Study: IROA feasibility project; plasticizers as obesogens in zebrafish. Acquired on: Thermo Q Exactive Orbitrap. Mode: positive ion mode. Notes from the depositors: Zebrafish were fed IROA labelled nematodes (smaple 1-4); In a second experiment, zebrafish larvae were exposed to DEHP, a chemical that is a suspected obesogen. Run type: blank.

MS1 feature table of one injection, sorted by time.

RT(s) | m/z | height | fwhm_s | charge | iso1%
4 | 160.964 | 1.2e5 | 2 | - | -
4 | 119.517 | 1.0e5 | 1 | - | -
4 | 85.051 | 9.8e4 | 1 | - | -
4 | 187.999 | 2.6e4 | 2 | - | -
4 | 199.998 | 7.9e4 | 1 | - | -
4 | 177.980 | 7.2e4 | 1 | - | -
4 | 84.056 | 2.8e4 | 2 | - | -
4 | 117.529 | 8.7e4 | 1 | - | -
4 | 104.512 | 1.4e5 | 1 | - | -
4 | 120.015 | 1.3e5 | 1 | - | -
4 | 133.927 | 1.2e5 | 1 | - | -
4 | 196.017 | 1.2e5 | 1 | - | -
4 | 130.097 | 1.1e5 | 1 | - | -
4 | 92.006 | 1.1e5 | 1 | - | -
4 | 70.991 | 1.1e5 | 1 | - | -
4 | 93.503 | 1.1e5 | 1 | - | -
4 | 117.102 | 1.1e5 | 1 | - | -
4 | 86.060 | 1.0e5 | 1 | - | -
4 | 97.076 | 9.1e4 | 1 | - | -
4 | 209.945 | 4.9e4 | 1 | - | -
4 | 228.007 | 1.4e5 | 1 | - | -
4 | 86.006 | 9.7e4 | 1 | - | -
4 | 208.039 | 8.7e4 | 3 | - | -
4 | 94.546 | 8.0e4 | 1 | - | -
4 | 190.978 | 7.4e4 | 1 | - | -
4 | 170.961 | 7.4e4 | 1 | - | -
4 | 130.492 | 7.4e4 | 1 | - | -
4 | 277.859 | 6.6e4 | 1 | - | -
4 | 152.478 | 5.8e4 | 1 | - | -
4 | 95.973 | 5.0e4 | 1 | - | -
4 | 161.002 | 1.0e5 | 9 | - | -
4 | 117.959 | 7.8e4 | 4 | - | -
5 | 169.998 | 1.3e5 | 3 | - | -
5 | 128.971 | 1.3e5 | 3 | - | -
5 | 128.950 | 9.0e4 | 12 | - | -
5 | 177.957 | 7.0e4 | 12 | - | -
5 | 267.902 | 3.9e4 | 1 | - | -
5 | 149.956 | 3.8e4 | 2 | - | -
5 | 81.045 | 2.9e4 | 3 | - | -
5 | 75.055 | 1.0e5 | 6 | - | -
5 | 226.974 | 8.4e4 | 2 | - | -
5 | 218.984 | 4.8e4 | 5 | - | -
5 | 210.932 | 4.0e4 | 2 | - | -
5 | 137.482 | 2.3e4 | 2 | - | -
5 | 115.050 | 1.0e5 | 11 | - | -
5 | 178.990 | 5.6e4 | 2 | - | -
5 | 184.485 | 5.5e4 | 3 | - | -
5 | 208.943 | 3.6e4 | 2 | - | -
5 | 260.923 | 3.5e4 | 4 | - | -
5 | 94.016 | 3.1e4 | 4 | - | -
5 | 249.969 | 2.9e4 | 2 | - | -
5 | 170.488 | 2.9e4 | 3 | - | -
5 | 151.479 | 2.5e4 | 1 | - | -
5 | 116.045 | 2.3e4 | 14 | - | -
5 | 199.029 | 2.2e4 | 3 | - | -
5 | 191.000 | 1.6e4 | 3 | - | -
5 | 134.045 | 1.0e5 | 103 | - | -
5 | 211.002 | 5.5e4 | 33 | - | -
5 | 119.514 | 2.8e4 | 2 | - | -
5 | 94.521 | 1.9e4 | 8 | - | -
6 | 90.550 | 2.8e4 | 6 | - | -
6 | 147.030 | 2.5e4 | 7 | - | -
6 | 102.066 | 2.1e4 | 7 | - | -
6 | 98.539 | 2.0e4 | 3 | - | -
6 | 266.938 | 1.9e4 | 4 | - | -
6 | 123.040 | 1.7e4 | 5 | - | -
6 | 81.003 | 1.6e4 | 6 | - | -
6 | 95.018 | 2.8e4 | 5 | - | -
7 | 93.021 | 8.0e4 | 7 | - | -
7 | 84.044 | 6.9e4 | 14 | - | -
7 | 190.993 | 5.2e4 | 10 | - | -
7 | 189.959 | 2.1e4 | 7 | - | -
7 | 79.006 | 4.3e4 | 7 | - | -
7 | 83.037 | 3.8e4 | 8 | - | -
7 | 114.066 | 3.6e4 | 32 | - | -
7 | 98.487 | 2.2e4 | 3 | - | -
7 | 114.073 | 5.4e4 | 11 | - | -
7 | 103.061 | 2.2e4 | 3 | - | -
7 | 141.065 | 1.9e4 | 11 | - | -
7 | 98.060 | 1.8e4 | 20 | - | -
7 | 227.983 | 1.7e4 | 9 | - | -
7 | 186.019 | 2.4e4 | 13 | - | -
8 | 101.034 | 9.7e4 | 17 | - | -
8 | 86.035 | 6.6e4 | 11 | - | -
8 | 100.050 | 4.0e4 | 15 | - | -
8 | 127.050 | 3.0e4 | 14 | - | -
8 | 255.943 | 2.6e4 | 8 | - | -
8 | 113.034 | 6.9e4 | 24 | - | -
8 | 190.003 | 6.3e4 | 21 | - | -
8 | 104.045 | 4.1e4 | 441 | - | -
8 | 85.040 | 3.3e4 | 17 | - | -
8 | 126.055 | 2.2e4 | 10 | - | -
8 | 97.065 | 1.7e4 | 19 | - | -
9 | 172.977 | 8.6e4 | 22 | - | -
9 | 83.536 | 5.0e4 | 16 | - | -
9 | 91.542 | 2.9e4 | 10 | - | -
9 | 174.976 | 2.6e4 | 22 | - | -
9 | 217.997 | 2.5e4 | 10 | - | -
9 | 108.044 | 2.0e4 | 15 | - | -
9 | 243.921 | 1.8e4 | 12 | - | -
